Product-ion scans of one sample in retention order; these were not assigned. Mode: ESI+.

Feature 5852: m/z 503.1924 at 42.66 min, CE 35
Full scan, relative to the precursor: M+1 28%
[161.1186, 9] [175.0574, 10] [293.0978, 10] [311.2585, 16] [312.1983, 15] [313.2564, 32] [323.1708, 49] [324.1573, 50] [325.2337, 100] [341.2415, 9] [342.2501, 21] [343.2765, 17] [486.2238, 8] [487.1988, 21]

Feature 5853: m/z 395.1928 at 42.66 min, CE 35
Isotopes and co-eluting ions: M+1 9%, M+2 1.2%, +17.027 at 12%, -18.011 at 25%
[217.1132, 8] [233.1390, 10] [288.9570, 7] [290.1548, 17] [291.2128, 59] [297.3448, 8] [341.1326, 9] [351.2848, 14] [357.2276, 14] [359.1069, 14] [372.1612, 15] [377.1565, 100] [378.8721, 11] [386.1293, 11]

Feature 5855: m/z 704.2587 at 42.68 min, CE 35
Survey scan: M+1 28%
[271.1786, 13] [284.2311, 22] [302.2863, 19] [416.3592, 7] [434.2747, 100] [554.3613, 11] [572.4272, 30] [686.4631, 3]

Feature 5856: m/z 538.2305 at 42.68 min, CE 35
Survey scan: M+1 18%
[311.1322, 19] [323.2097, 19] [329.2003, 4] [341.1105, 31] [358.9893, 20] [503.0263, 100] [520.1804, 6]

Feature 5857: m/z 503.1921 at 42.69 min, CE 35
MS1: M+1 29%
[161.0820, 8] [175.0101, 7] [311.1533, 27] [312.2222, 24] [313.2077, 32] [323.1660, 60] [324.1566, 53] [325.2428, 100] [341.2474, 19] [342.1947, 15] [343.2186, 35] [461.3405, 5] [469.3661, 6] [487.3321, 19]

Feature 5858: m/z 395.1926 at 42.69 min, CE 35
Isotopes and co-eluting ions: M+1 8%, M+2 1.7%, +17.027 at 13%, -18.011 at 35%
[215.2274, 11] [233.1010, 14] [273.2733, 10] [275.2416, 11] [289.1966, 28] [290.1466, 11] [291.2116, 43] [337.1509, 13] [349.3855, 13] [351.2027, 13] [359.1705, 20] [365.2492, 11] [376.9940, 100] [378.1156, 12]

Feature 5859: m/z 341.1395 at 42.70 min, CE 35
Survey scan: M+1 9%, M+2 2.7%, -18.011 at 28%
[136.8911, 52] [161.0797, 9] [171.1605, 7] [174.9992, 47] [191.0504, 6] [199.1029, 8] [217.1027, 28] [251.1031, 8] [277.0783, 6] [281.1877, 17] [291.2278, 6] [295.1509, 10] [309.1917, 6] [323.0630, 100]

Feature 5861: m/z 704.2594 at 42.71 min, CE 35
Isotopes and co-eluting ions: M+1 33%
[260.2339, 5] [271.1022, 12] [284.1537, 25] [302.2791, 19] [398.3032, 3] [416.3538, 9] [434.2869, 100] [554.3069, 13] [572.2964, 41] [685.8945, 4]

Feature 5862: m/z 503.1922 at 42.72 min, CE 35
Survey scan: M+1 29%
[161.0490, 10] [175.1471, 7] [179.0638, 7] [293.1632, 9] [311.1481, 25] [312.1205, 26] [313.2704, 33] [323.2230, 64] [324.2662, 76] [325.2301, 100] [341.2392, 8] [342.3434, 13] [343.1644, 27] [487.1678, 25]

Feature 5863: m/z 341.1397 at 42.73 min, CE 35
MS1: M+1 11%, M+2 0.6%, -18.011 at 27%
[136.9964, 67] [161.0797, 14] [170.9684, 8] [175.0293, 53] [199.0830, 11] [217.1223, 23] [251.1644, 12] [277.2604, 7] [281.2046, 22] [291.2851, 9] [295.1808, 8] [311.0007, 7] [313.1772, 6] [323.2329, 100]

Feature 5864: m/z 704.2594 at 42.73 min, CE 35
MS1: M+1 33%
[260.2129, 5] [266.1902, 4] [271.0789, 12] [284.1227, 24] [285.2252, 4] [302.1996, 17] [398.3726, 5] [416.3228, 9] [434.2928, 100] [435.2765, 16] [554.2878, 12] [572.3061, 27] [573.3692, 7] [686.3940, 3]

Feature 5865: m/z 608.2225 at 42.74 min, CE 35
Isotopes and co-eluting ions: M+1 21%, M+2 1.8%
[205.0373, 19] [206.1633, 35] [247.0386, 12] [248.2142, 25] [271.1546, 100] [289.1075, 12] [290.2559, 19] [393.3040, 14] [394.1431, 16] [410.7485, 16] [429.2637, 24] [430.0067, 14] [433.2587, 16] [591.4041, 38]

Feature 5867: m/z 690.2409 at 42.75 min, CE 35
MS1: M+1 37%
[246.1849, 4] [252.1575, 7] [270.1451, 100] [271.0875, 11] [288.2594, 23] [379.2062, 5] [384.3201, 19] [402.2081, 21] [420.2684, 57] [457.1849, 6] [475.1312, 3] [540.2672, 34] [558.3055, 38] [672.4117, 5]

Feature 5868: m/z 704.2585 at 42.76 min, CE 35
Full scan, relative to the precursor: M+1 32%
[260.1820, 4] [271.1492, 14] [284.1643, 24] [285.2303, 5] [302.1762, 18] [398.3367, 4] [416.3136, 11] [434.2628, 100] [435.3616, 18] [554.2556, 12] [572.3317, 34] [573.3887, 7] [686.3375, 3]

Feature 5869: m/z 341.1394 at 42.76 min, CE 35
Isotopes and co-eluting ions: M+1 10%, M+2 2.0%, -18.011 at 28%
[136.9619, 48] [146.9707, 6] [161.0060, 10] [174.9890, 44] [199.0958, 7] [217.0872, 25] [251.0632, 11] [277.0942, 7] [281.1542, 26] [291.1851, 6] [295.0936, 9] [311.1891, 5] [313.2276, 7] [323.1060, 100]

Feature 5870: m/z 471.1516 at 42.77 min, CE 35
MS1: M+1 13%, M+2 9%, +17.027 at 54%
[212.2420, 11] [263.0245, 9] [332.9596, 15] [347.2022, 12] [355.2297, 11] [361.2448, 9] [412.3029, 19] [425.1011, 16] [427.0534, 100] [429.2454, 11] [441.2188, 12] [452.2701, 24] [453.3026, 53] [461.9350, 25]

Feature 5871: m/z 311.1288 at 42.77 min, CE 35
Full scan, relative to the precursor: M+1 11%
[137.0255, 5] [161.0682, 4] [187.0440, 13] [219.1547, 3] [247.0785, 9] [251.1398, 17] [279.1275, 100] [280.1722, 4] [281.1763, 10] [283.2225, 5] [296.1618, 43]

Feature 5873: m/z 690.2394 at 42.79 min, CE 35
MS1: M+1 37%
[246.2229, 5] [252.1373, 7] [270.1442, 100] [271.0883, 13] [288.2275, 26] [379.1331, 6] [384.2952, 17] [402.2469, 18] [420.2531, 56] [457.1804, 6] [475.1831, 3] [540.3264, 35] [558.2819, 35] [672.2607, 5]

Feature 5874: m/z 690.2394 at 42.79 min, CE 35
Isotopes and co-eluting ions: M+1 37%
[252.1544, 7] [270.1643, 100] [271.1414, 22] [288.1923, 23] [379.2643, 6] [384.2394, 18] [402.2907, 18] [420.2626, 61] [421.3740, 11] [457.1481, 5] [540.3078, 28] [541.2766, 8] [558.2715, 34] [559.2983, 9]

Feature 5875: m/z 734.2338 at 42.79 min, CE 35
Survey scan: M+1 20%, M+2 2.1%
[271.1571, 6] [296.0663, 6] [314.1825, 18] [332.1273, 28] [410.2831, 8] [428.2523, 5] [446.2908, 6] [464.2071, 19] [584.3391, 4] [602.3040, 100] [688.3456, 3]

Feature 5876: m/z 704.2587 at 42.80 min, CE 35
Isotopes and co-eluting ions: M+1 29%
[260.1926, 3] [271.1476, 10] [284.1427, 22] [285.2470, 4] [302.2432, 18] [398.4042, 5] [416.3362, 11] [434.2686, 100] [435.3821, 18] [554.3243, 11] [555.3355, 4] [572.3231, 28] [573.3604, 9]

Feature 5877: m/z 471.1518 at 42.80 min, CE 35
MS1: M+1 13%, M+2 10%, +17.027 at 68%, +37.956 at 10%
[167.0867, 37] [245.1583, 26] [264.8456, 20] [289.3593, 24] [309.1675, 35] [321.3344, 43] [333.3725, 35] [399.2018, 31] [427.3877, 100] [434.4562, 45] [452.3014, 35] [453.3177, 78] [454.4605, 29] [461.3871, 27]

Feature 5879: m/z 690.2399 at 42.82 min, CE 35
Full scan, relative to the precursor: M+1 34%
[246.2171, 4] [252.2090, 7] [270.1554, 100] [271.0742, 11] [272.1774, 3] [288.1727, 22] [379.1310, 6] [384.2343, 15] [402.2935, 18] [420.2489, 55] [457.2170, 6] [540.3666, 32] [558.3517, 34] [672.2778, 5]

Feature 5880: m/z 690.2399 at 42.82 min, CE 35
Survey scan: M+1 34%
[252.1996, 8] [270.1277, 100] [271.1514, 23] [272.1611, 5] [288.1853, 25] [384.2259, 17] [402.2303, 18] [420.2894, 60] [421.3693, 9] [457.2104, 5] [540.2637, 30] [541.3516, 8] [558.2713, 35] [559.2691, 10]

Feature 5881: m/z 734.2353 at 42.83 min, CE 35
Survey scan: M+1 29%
[271.1866, 5] [296.2117, 6] [314.1282, 19] [332.1964, 28] [410.2519, 9] [428.2289, 5] [446.2786, 5] [464.2621, 18] [584.3347, 5] [602.3648, 100]

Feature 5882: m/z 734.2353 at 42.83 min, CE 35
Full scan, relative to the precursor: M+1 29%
[271.1137, 7] [296.1696, 7] [314.2239, 20] [332.2325, 32] [333.2836, 3] [410.2230, 10] [428.3109, 6] [446.2698, 6] [464.2734, 23] [584.2828, 4] [602.2700, 100] [603.2968, 21]

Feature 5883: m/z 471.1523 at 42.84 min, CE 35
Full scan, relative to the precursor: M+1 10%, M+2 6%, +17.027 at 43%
[205.1698, 14] [315.2705, 10] [333.1760, 46] [371.2955, 13] [384.8562, 10] [407.2711, 10] [417.3640, 11] [427.1987, 100] [429.4737, 16] [435.3997, 23] [439.3126, 30] [443.5292, 13] [452.3217, 63] [453.3681, 46]

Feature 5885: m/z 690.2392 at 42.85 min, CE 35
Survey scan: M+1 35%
[252.1018, 7] [270.1882, 100] [271.1670, 20] [272.2099, 6] [288.2626, 21] [379.1704, 5] [384.2173, 15] [402.2528, 19] [420.2599, 58] [421.2661, 9] [540.2940, 26] [541.2740, 8] [558.2365, 34] [559.3393, 9]

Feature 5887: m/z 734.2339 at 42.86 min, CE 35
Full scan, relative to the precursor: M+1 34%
[271.2456, 6] [296.2622, 6] [314.1850, 19] [332.1738, 28] [410.3062, 8] [428.2402, 5] [446.3104, 6] [464.2731, 18] [584.3500, 4] [602.2916, 100] [688.3209, 3]

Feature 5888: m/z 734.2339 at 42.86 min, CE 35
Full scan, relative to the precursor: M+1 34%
[271.1064, 7] [296.2498, 8] [314.2298, 21] [332.2154, 33] [333.2946, 3] [410.2018, 10] [428.2354, 6] [446.2067, 6] [464.2827, 24] [584.2885, 4] [602.2863, 100] [603.2584, 25]

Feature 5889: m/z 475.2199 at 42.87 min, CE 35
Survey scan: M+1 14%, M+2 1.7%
[227.1592, 16] [251.1607, 6] [265.0659, 7] [271.0104, 18] [351.2399, 4] [365.3336, 6] [385.3008, 7] [414.3857, 8] [431.2630, 100] [439.3931, 11] [447.4432, 7] [457.2047, 13] [458.6988, 9] [460.2115, 11]

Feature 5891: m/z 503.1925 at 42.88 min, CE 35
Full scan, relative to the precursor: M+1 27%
[160.9884, 10] [175.0871, 5] [178.9862, 3] [217.0920, 3] [291.2869, 8] [311.1744, 39] [323.2305, 100] [341.1354, 23] [485.1710, 9]

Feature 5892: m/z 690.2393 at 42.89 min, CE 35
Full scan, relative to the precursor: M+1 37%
[270.2144, 100] [271.1850, 84] [272.1405, 24] [288.1658, 27] [289.1816, 18] [384.2606, 13] [385.2531, 19] [402.3095, 16] [403.3013, 18] [420.2601, 45] [421.2576, 62] [541.2914, 41] [559.2777, 53] [560.2698, 13]

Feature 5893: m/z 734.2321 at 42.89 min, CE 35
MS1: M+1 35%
[271.1255, 7] [296.1738, 8] [314.2054, 21] [332.2050, 33] [333.2736, 3] [410.1982, 9] [428.2914, 5] [446.1935, 6] [464.2317, 22] [465.2844, 4] [584.3055, 4] [602.2482, 100] [603.2374, 24] [688.2275, 4]

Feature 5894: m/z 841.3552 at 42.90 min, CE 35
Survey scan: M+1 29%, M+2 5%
[464.3679, 4] [522.3191, 6] [603.2160, 4] [626.2508, 17] [629.2341, 5] [643.3135, 4] [647.2560, 42] [652.3762, 20] [670.2291, 7] [679.3541, 31] [684.3287, 34] [791.2915, 9] [809.3311, 100] [822.4602, 3]

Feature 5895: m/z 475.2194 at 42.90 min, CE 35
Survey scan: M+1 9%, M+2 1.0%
[209.1453, 8] [227.0047, 25] [271.1364, 21] [319.9450, 7] [321.1936, 10] [367.4416, 7] [388.1605, 8] [413.3630, 9] [418.7114, 9] [429.3601, 8] [431.2152, 100] [439.2171, 12] [457.0834, 36] [466.2960, 8]

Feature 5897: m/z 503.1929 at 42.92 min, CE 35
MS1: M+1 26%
[161.0035, 10] [174.9502, 5] [217.0754, 3] [291.2038, 6] [311.2172, 42] [323.1999, 100] [341.1688, 17] [485.3536, 16]

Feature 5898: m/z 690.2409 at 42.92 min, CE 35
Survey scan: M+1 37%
[270.1733, 100] [271.1293, 91] [272.1566, 20] [288.1562, 24] [289.1653, 15] [384.2620, 14] [385.2693, 18] [402.2485, 14] [403.1869, 18] [420.2493, 44] [421.2770, 57] [422.3030, 12] [541.2914, 39] [559.2919, 48]

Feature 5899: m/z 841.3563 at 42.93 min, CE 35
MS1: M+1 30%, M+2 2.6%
[464.3231, 3] [522.3056, 5] [603.3421, 4] [626.3892, 19] [629.2961, 5] [643.3204, 5] [647.3314, 40] [652.3744, 26] [670.2491, 10] [679.2464, 32] [684.2361, 32] [791.4820, 9] [809.2841, 100]

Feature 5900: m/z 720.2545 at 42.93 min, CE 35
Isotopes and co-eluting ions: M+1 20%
[246.2670, 4] [252.1897, 4] [270.2054, 100] [288.2627, 22] [301.1252, 21] [384.2760, 15] [402.3269, 16] [409.2429, 10] [420.3087, 62] [487.2386, 8] [570.2703, 38] [588.2979, 46] [701.4178, 4] [702.4282, 10]

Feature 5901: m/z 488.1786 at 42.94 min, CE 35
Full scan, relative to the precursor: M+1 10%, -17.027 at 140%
[162.8749, 16] [271.1272, 4] [288.9056, 43] [307.0175, 100] [333.3814, 7] [335.1376, 18] [336.1754, 11] [400.2463, 4] [426.8802, 5] [444.1479, 5] [452.3230, 8] [455.9281, 7] [469.3457, 13]

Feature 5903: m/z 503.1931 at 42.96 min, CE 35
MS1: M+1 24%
[161.1209, 7] [175.0086, 11] [205.2439, 4] [208.8055, 3] [273.0510, 3] [311.2657, 40] [323.1276, 100] [339.2520, 4] [341.1569, 20] [449.3719, 4] [471.0645, 4] [483.0389, 4] [484.5632, 17] [485.4115, 33]

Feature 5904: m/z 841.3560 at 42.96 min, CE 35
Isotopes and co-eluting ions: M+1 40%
[464.3471, 4] [522.3083, 4] [603.2885, 5] [626.4053, 16] [629.2950, 4] [643.3113, 5] [647.3702, 40] [652.2565, 24] [670.3378, 8] [679.2642, 35] [684.2394, 36] [791.3046, 9] [805.3618, 4] [809.3101, 100]

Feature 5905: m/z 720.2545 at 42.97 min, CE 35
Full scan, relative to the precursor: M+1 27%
[246.2462, 5] [252.2438, 6] [270.1470, 100] [288.2236, 23] [301.1557, 21] [384.3228, 16] [402.2430, 17] [409.2994, 6] [420.3189, 60] [487.2393, 5] [570.3705, 36] [588.3394, 39] [701.3132, 6] [702.3508, 9]

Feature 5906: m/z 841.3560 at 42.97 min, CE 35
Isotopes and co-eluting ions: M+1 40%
[522.2928, 5] [626.3209, 18] [643.3614, 5] [647.2917, 39] [648.3202, 7] [652.3015, 17] [670.1648, 8] [679.2896, 42] [680.3672, 5] [684.2539, 38] [685.3441, 5] [791.3323, 9] [809.3405, 100] [810.3909, 18]

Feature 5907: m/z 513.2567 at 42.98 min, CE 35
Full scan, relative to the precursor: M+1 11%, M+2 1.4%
[247.1171, 34] [330.3228, 36] [350.1584, 26] [351.0974, 30] [408.3387, 26] [425.3610, 34] [442.3806, 56] [453.2022, 26] [467.2648, 38] [469.4697, 65] [481.3275, 48] [494.0853, 30] [495.3808, 100] [501.9517, 47]

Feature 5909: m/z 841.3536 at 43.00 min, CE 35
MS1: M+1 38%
[522.2259, 5] [603.3712, 5] [626.3967, 16] [647.3123, 40] [648.3383, 6] [652.2778, 16] [670.1723, 8] [679.2878, 37] [680.3187, 4] [684.2227, 37] [685.3065, 4] [791.3167, 8] [809.2874, 100] [810.3959, 14]

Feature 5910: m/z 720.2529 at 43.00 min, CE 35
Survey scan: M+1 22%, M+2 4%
[246.1994, 6] [270.1213, 100] [288.2337, 22] [301.1787, 20] [343.0930, 5] [384.2255, 16] [402.3177, 17] [409.1118, 7] [420.2673, 48] [487.3589, 8] [570.3370, 36] [588.3348, 47] [701.0384, 7] [702.3054, 14]

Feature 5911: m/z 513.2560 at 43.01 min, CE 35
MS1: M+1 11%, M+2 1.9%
[187.0368, 16] [265.1528, 20] [319.2194, 15] [335.7266, 16] [338.7299, 33] [387.4213, 27] [401.8538, 18] [434.8500, 21] [467.3334, 49] [469.0551, 100] [477.3784, 17] [483.2939, 19] [485.3589, 15] [496.2571, 20]

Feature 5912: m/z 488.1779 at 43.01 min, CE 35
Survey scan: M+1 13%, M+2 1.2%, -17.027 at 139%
[163.1010, 8] [265.1474, 8] [275.1738, 13] [281.1822, 9] [289.0126, 23] [294.3220, 7] [317.0369, 9] [335.2010, 39] [341.3360, 18] [429.3141, 26] [442.3164, 12] [469.3998, 25] [470.4319, 100] [471.3354, 12]

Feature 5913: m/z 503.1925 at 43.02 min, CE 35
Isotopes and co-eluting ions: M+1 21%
[161.1570, 15] [265.2682, 20] [309.6842, 27] [311.1246, 29] [318.2931, 39] [342.0350, 18] [428.2503, 18] [430.3045, 18] [446.7145, 36] [468.0996, 46] [476.0480, 29] [479.5011, 18] [485.3641, 17] [486.4551, 100]

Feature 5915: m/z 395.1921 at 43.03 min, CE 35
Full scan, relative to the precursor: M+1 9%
[147.0349, 29] [233.2167, 10] [271.1693, 17] [283.0674, 11] [286.6976, 9] [289.2938, 7] [307.2828, 12] [324.6513, 7] [339.3788, 10] [349.0243, 26] [359.4231, 12] [372.0109, 26] [376.4212, 34] [377.2460, 100]

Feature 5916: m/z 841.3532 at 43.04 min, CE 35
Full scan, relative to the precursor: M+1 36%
[522.3275, 5] [626.3412, 17] [647.3147, 42] [648.4340, 12] [652.3442, 20] [653.4297, 5] [670.1478, 9] [679.2776, 40] [680.4050, 8] [684.2627, 38] [685.3268, 6] [791.3255, 9] [809.2921, 100] [810.4005, 20]

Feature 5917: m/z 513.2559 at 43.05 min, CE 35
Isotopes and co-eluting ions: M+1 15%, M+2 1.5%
[151.0165, 21] [308.1319, 21] [316.0725, 31] [373.1821, 23] [384.2045, 24] [408.4014, 29] [423.4473, 31] [427.3627, 64] [440.7380, 24] [455.3838, 28] [467.5665, 56] [469.3134, 71] [495.4803, 100] [502.2795, 41]

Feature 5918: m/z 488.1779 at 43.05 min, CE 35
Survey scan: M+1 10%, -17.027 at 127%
[333.1583, 24] [335.1481, 100] [355.2820, 17] [371.3273, 19] [407.7097, 11] [421.2728, 11] [423.2158, 23] [429.4229, 11] [444.3864, 19] [445.1472, 33] [456.4488, 13] [469.4473, 21] [470.3725, 68] [471.1158, 24]

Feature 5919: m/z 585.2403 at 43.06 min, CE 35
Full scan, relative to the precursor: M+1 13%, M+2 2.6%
[389.1892, 23] [391.0854, 56] [409.1046, 22] [423.3391, 18] [424.6532, 20] [453.2266, 32] [511.5807, 20] [535.7383, 23] [539.0627, 31] [540.4966, 25] [541.3598, 75] [549.0707, 75] [566.2896, 40] [567.2274, 100]

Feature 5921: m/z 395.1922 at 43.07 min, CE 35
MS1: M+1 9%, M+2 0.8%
[129.1694, 12] [147.1212, 8] [191.0153, 12] [231.1757, 6] [249.1575, 8] [333.1051, 17] [335.6915, 7] [341.2531, 8] [348.8667, 8] [359.1491, 8] [377.0670, 100] [377.9253, 10] [378.7777, 10] [386.0442, 20]

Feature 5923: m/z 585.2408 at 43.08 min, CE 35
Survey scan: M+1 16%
[325.1029, 11] [341.2363, 24] [406.8463, 14] [408.9781, 22] [423.1766, 18] [424.9584, 15] [539.2377, 23] [540.4330, 16] [541.3195, 50] [548.9318, 38] [554.5968, 21] [566.1146, 24] [567.2969, 100] [568.4034, 11]

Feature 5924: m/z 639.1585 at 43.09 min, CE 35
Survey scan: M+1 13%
[286.1472, 7] [301.1064, 100] [463.2172, 5] [620.3110, 5] [621.4202, 8]

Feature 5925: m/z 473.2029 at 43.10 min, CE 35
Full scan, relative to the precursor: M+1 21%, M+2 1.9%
[225.0834, 7] [260.9930, 6] [327.2161, 4] [357.1740, 9] [397.2437, 4] [406.0991, 5] [408.0504, 7] [412.0017, 8] [427.0142, 7] [427.6745, 5] [429.3013, 100] [454.2870, 5] [455.3847, 24] [457.4933, 3]

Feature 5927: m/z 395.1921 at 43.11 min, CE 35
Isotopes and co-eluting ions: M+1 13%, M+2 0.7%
[231.0377, 8] [233.0218, 4] [248.9941, 15] [266.1150, 4] [290.3246, 4] [303.2254, 5] [318.1093, 4] [333.1360, 8] [336.2452, 5] [339.7986, 5] [350.2513, 6] [358.9521, 12] [377.1161, 100] [386.2596, 7]

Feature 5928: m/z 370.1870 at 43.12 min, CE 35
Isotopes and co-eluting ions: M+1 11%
[163.0263, 4] [208.1899, 100] [255.1448, 3] [279.7905, 5] [304.2479, 5] [320.3321, 5] [342.7069, 7] [352.2946, 16] [360.6581, 6]

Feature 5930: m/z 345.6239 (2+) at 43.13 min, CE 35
[144.0297, 6] [271.0800, 100] [272.1973, 6] [279.6157, 11] [288.1537, 23] [420.2478, 21] [558.2747, 10]

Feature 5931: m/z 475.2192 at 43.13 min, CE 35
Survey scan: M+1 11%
[270.9852, 53] [279.2108, 29] [298.3276, 20] [299.2548, 81] [326.3524, 17] [351.1980, 26] [368.8441, 16] [381.3794, 88] [393.2301, 24] [413.1218, 32] [429.3084, 38] [431.2067, 72] [447.4094, 26] [457.2974, 100]

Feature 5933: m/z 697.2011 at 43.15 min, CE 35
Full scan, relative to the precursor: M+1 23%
[271.1065, 89] [403.1783, 17] [433.1336, 35] [565.1008, 100] [678.2709, 7]

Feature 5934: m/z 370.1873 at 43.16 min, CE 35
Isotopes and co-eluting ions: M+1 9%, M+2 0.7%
[208.1453, 100] [256.3010, 4] [295.2802, 6] [321.9831, 3] [324.8661, 4] [328.9030, 4] [338.2326, 6] [339.8420, 3] [343.2590, 4] [346.7699, 8] [352.3175, 5] [353.2361, 6] [360.8096, 30]

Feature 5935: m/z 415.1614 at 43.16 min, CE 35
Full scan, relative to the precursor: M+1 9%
[149.0829, 26] [167.0858, 75] [259.0220, 16] [289.1374, 11] [311.2784, 13] [369.1584, 27] [371.2878, 81] [378.3302, 13] [379.0327, 15] [385.0941, 13] [393.8049, 13] [396.1324, 23] [397.2368, 100] [405.8427, 20]

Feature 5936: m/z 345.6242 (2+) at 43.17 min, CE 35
[144.0333, 6] [271.0817, 100] [272.1242, 8] [279.5947, 12] [288.1489, 25] [420.2776, 19] [558.2483, 10]

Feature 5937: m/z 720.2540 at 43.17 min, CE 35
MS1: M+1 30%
[258.2092, 10] [270.1425, 98] [271.2039, 12] [288.1653, 18] [301.1870, 24] [384.2254, 13] [402.3546, 16] [420.2633, 100] [421.2672, 13] [570.3126, 29] [571.4092, 9] [588.3055, 36] [589.3387, 9] [702.3624, 8]

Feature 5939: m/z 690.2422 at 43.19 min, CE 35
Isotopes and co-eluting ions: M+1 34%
[270.1372, 40] [271.1221, 10] [288.1792, 46] [384.2172, 7] [402.2666, 8] [420.2583, 84] [457.1678, 3] [540.3505, 13] [558.2075, 100] [600.2236, 4]

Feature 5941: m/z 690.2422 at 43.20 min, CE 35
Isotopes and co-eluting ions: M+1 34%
[270.1649, 41] [271.1634, 13] [288.2120, 45] [289.2511, 4] [384.2303, 7] [402.3018, 7] [403.1914, 4] [420.2857, 86] [421.3471, 10] [540.2848, 13] [541.3996, 3] [558.2297, 100] [559.2223, 21] [600.2563, 4]

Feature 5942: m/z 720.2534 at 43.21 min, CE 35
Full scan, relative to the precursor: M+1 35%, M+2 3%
[258.1017, 6] [270.1632, 100] [271.1931, 10] [288.1558, 23] [301.1118, 21] [384.2777, 14] [402.2717, 15] [420.2725, 73] [421.2775, 10] [570.3139, 30] [571.3013, 10] [588.2547, 35] [589.3954, 9] [702.3093, 6]

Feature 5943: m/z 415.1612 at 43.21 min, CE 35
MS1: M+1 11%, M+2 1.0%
[149.0916, 11] [167.0335, 60] [192.1300, 12] [234.2266, 9] [333.1494, 12] [337.1516, 15] [347.4070, 9] [367.2464, 16] [369.7177, 9] [371.1629, 100] [394.0148, 11] [396.3522, 77] [397.3492, 68] [405.8284, 10]

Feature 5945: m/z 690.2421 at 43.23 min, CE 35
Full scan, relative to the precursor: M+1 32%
[270.1679, 36] [271.1785, 8] [288.2568, 47] [384.2128, 5] [402.2743, 7] [403.2320, 4] [420.2385, 75] [540.2625, 12] [558.2296, 100] [600.3815, 4]

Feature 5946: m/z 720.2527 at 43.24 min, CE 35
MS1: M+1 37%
[270.1687, 100] [271.1693, 11] [288.2580, 18] [301.1414, 18] [384.2333, 14] [402.2174, 18] [420.2377, 65] [421.3206, 9] [487.2186, 6] [570.2847, 31] [571.2961, 9] [588.3331, 35] [589.3452, 8] [702.3820, 6]

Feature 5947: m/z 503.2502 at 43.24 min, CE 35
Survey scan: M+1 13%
[317.1622, 29] [340.7926, 12] [353.3716, 13] [371.4335, 18] [398.2790, 11] [433.3342, 14] [441.3290, 23] [443.9517, 17] [444.8179, 14] [458.9622, 70] [485.2663, 100] [486.4426, 17] [488.1719, 15] [494.1906, 20]

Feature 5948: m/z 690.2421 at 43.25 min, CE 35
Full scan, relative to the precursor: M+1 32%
[270.1725, 36] [271.1182, 12] [288.2092, 53] [289.2688, 6] [384.2158, 6] [402.2893, 7] [403.3352, 4] [420.2796, 81] [421.2917, 10] [540.3152, 12] [541.3610, 3] [558.2220, 100] [559.2617, 28] [600.2440, 5]

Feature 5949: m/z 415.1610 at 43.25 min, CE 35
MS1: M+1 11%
[149.0266, 45] [167.1743, 56] [253.1851, 29] [259.2472, 19] [307.1228, 20] [337.3687, 19] [341.4129, 28] [349.0070, 19] [370.3145, 25] [371.3136, 100] [379.2121, 36] [396.1968, 38] [397.4138, 82] [405.6548, 43]

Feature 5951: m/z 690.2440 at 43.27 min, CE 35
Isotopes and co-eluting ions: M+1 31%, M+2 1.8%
[270.1486, 32] [271.0715, 6] [288.1767, 53] [384.2538, 5] [402.2182, 6] [420.2587, 69] [540.3294, 11] [558.2984, 100] [600.2820, 5]

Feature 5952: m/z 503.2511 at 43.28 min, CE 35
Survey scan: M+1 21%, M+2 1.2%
[173.8447, 19] [190.8476, 24] [304.9385, 24] [355.3128, 19] [370.0247, 18] [397.4535, 17] [402.2708, 19] [441.3769, 38] [442.7430, 23] [450.3766, 17] [457.1882, 36] [458.8378, 85] [467.3462, 18] [485.2742, 100]

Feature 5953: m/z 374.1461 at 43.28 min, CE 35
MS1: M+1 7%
[126.9595, 28] [170.9785, 6] [188.9922, 5] [194.8887, 11] [199.1131, 8] [217.0074, 19] [230.9474, 18] [234.9084, 9] [248.1723, 10] [248.9983, 12] [266.1176, 10] [303.0286, 13] [320.8840, 51] [338.9412, 100]

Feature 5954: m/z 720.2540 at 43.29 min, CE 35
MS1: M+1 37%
[270.0811, 100] [271.1557, 58] [288.2216, 22] [289.2523, 13] [301.1404, 13] [385.2533, 13] [403.2452, 13] [420.2480, 50] [421.2434, 50] [422.3403, 13] [571.3457, 35] [572.3006, 19] [589.3007, 40] [590.2855, 15]

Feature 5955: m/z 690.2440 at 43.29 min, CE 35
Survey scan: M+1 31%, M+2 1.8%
[270.1947, 29] [271.1559, 9] [288.2375, 47] [289.2744, 5] [384.1711, 6] [402.2646, 6] [403.3112, 5] [420.2590, 68] [421.3406, 9] [540.2658, 8] [541.3530, 3] [558.2766, 100] [559.2669, 22] [600.2510, 4]

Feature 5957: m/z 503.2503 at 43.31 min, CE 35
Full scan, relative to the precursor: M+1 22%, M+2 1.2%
[255.2425, 9] [341.2193, 12] [381.8507, 12] [416.1056, 12] [443.4055, 8] [445.5322, 16] [446.9873, 9] [457.7329, 10] [458.5493, 29] [459.3987, 24] [485.3103, 100] [486.3221, 13] [489.3716, 15] [491.7083, 18]

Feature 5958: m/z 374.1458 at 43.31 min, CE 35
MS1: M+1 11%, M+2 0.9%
[126.9784, 28] [170.9628, 5] [194.8546, 12] [199.0690, 7] [216.9958, 18] [231.0453, 20] [234.9678, 11] [248.1728, 8] [249.0217, 15] [266.0799, 8] [303.0607, 12] [320.8899, 58] [338.3920, 20] [339.0693, 100]

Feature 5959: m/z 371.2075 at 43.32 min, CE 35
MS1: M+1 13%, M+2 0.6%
[132.9901, 6] [191.0998, 16] [209.1508, 100] [217.1590, 9] [247.2282, 6] [277.2931, 3] [286.0938, 5] [297.0793, 5] [327.1232, 11] [339.3924, 9] [342.2544, 4] [343.2348, 5] [353.1981, 51] [362.0038, 15]

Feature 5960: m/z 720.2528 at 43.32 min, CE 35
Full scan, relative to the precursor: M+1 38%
[270.1509, 100] [271.1408, 58] [288.2288, 19] [289.2783, 13] [301.1245, 15] [385.2242, 12] [402.2795, 13] [403.3536, 13] [420.2784, 49] [421.2651, 53] [571.3126, 37] [572.3818, 13] [589.3275, 46] [590.3235, 14]

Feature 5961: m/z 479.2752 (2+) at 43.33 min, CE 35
[378.1830, 7] [397.3088, 100] [398.3540, 19] [421.0413, 41] [434.9656, 86] [442.2394, 16] [443.3895, 4] [559.4249, 5] [561.3378, 72] [562.4192, 19] [583.3738, 5] [658.4924, 4] [682.4399, 10] [810.6621, 4]

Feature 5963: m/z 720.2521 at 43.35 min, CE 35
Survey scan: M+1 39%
[246.1549, 4] [252.2054, 4] [270.1593, 100] [288.1815, 22] [301.1839, 19] [343.1716, 4] [384.2984, 15] [402.3271, 17] [409.2657, 7] [420.2767, 63] [487.1669, 8] [570.2549, 38] [588.3409, 38] [702.3897, 5]

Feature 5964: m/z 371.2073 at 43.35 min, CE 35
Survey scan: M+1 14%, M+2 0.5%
[132.9581, 27] [136.9360, 8] [166.9830, 7] [191.0910, 28] [209.0729, 92] [283.0317, 9] [284.9412, 8] [288.0990, 13] [325.2839, 11] [327.2987, 32] [343.0243, 11] [353.3285, 100] [362.1590, 14] [365.3637, 9]

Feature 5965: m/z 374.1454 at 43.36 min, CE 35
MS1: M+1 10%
[126.9297, 29] [171.0805, 5] [189.0517, 4] [194.8736, 10] [199.1187, 9] [217.0491, 20] [230.8237, 17] [234.8986, 9] [247.9891, 8] [248.9308, 14] [266.0754, 7] [303.0908, 13] [320.9333, 50] [339.0495, 100]

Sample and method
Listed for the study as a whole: Petroselinum crispum, blank sample
Mass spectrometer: LTQ-FT (Thermo Fisher Scientific)
Sample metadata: organism: Petroselinum crispum; treatment: cultivation shelf grown, 34S labeled; tissue: shoot
Project: LC-MS analysis of parsley
